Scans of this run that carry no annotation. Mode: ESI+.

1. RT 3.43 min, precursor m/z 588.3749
strong (>30%): 86.0570 120.0474 183.1242 211.1223 217.1122 245.1096 358.2019
medium (5-30%): 70.0222 229.1337 231.1498 246.1119 263.1218 324.2157 588.3732

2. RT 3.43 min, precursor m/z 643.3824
strong (>30%): 155.0530 183.1243 211.1220 342.2271
medium (5-30%): 70.0223 120.0476 127.0544 217.1123 229.1344 245.1664 284.1234 302.1365 343.2303 399.1934

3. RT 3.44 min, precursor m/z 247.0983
strong (>30%): 135.0602 187.0601 204.0599 215.0613 229.0770 230.0851 245.1085
medium (5-30%): 120.0477 121.0427 159.0475 174.0663 175.0581 201.0785 213.0791

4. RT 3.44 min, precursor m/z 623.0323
strong (>30%): 477.9838 540.0034 558.0151 623.0322
medium (5-30%): 289.9266 331.9419 351.9478 393.9627 413.9693 415.9663 455.9814 457.9778 475.9896 541.0065

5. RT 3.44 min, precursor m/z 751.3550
strong (>30%): 233.1079 751.3571
medium (5-30%): 70.0224 86.0569 120.0477 183.1250 211.1225 229.1358 234.1119 261.1068 262.1082 326.1946 376.1768 377.1817

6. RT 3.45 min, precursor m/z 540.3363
strong (>30%): 86.0570
medium (5-30%): 87.0607 120.0474 129.0701 132.0713 155.0535 183.0515 199.1571 245.1669 246.1708 268.1474 296.1460 381.2391 409.2385

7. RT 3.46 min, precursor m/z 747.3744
strong (>30%): 233.1088 261.1058
medium (5-30%): 70.0224 86.0571 116.0365 136.0439 211.1220 234.1118 262.1105 279.1180 372.1821 376.1772 377.1815 469.2383

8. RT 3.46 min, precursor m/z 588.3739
strong (>30%): 70.0226 86.0570 120.0472 183.1241 211.1219 217.1118 229.1351 245.1101 263.1216
medium (5-30%): 136.0434 212.1256 264.1231 324.2154 358.2016

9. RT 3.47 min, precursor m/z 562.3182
strong (>30%): 336.1407 449.2304 562.3194
medium (5-30%): 86.0570 110.0363 120.0473 129.0703 159.0641 183.1236 207.0901 211.1220 337.1433 403.2231 450.2350

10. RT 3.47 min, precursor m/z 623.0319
strong (>30%): 477.9848 540.0033 558.0151 623.0317
medium (5-30%): 289.9284 331.9416 351.9487 393.9615 413.9698 415.9651 455.9824 457.9794 475.9883 541.0050

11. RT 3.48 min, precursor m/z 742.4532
strong (>30%): 155.0530 183.1243 211.1222 231.1502 324.2155 441.3008 742.4518
medium (5-30%): 284.1239 302.1359 399.1947 442.3038 484.2876 512.2831 625.3709

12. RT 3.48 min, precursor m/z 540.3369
strong (>30%): 86.0570
medium (5-30%): 110.0354 120.0469 129.0702 155.0513 183.0518 183.1244 184.1435 199.1570 211.1211 245.1671 268.1480 296.1467 381.2395

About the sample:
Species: Paenibacillus
MS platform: impact HD
Material: bacterial culture extract
Time: 96 h
Medium: Nutrient Broth
Treatment: coffee extract
Study: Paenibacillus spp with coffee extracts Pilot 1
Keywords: Paenibacillus, Coffee
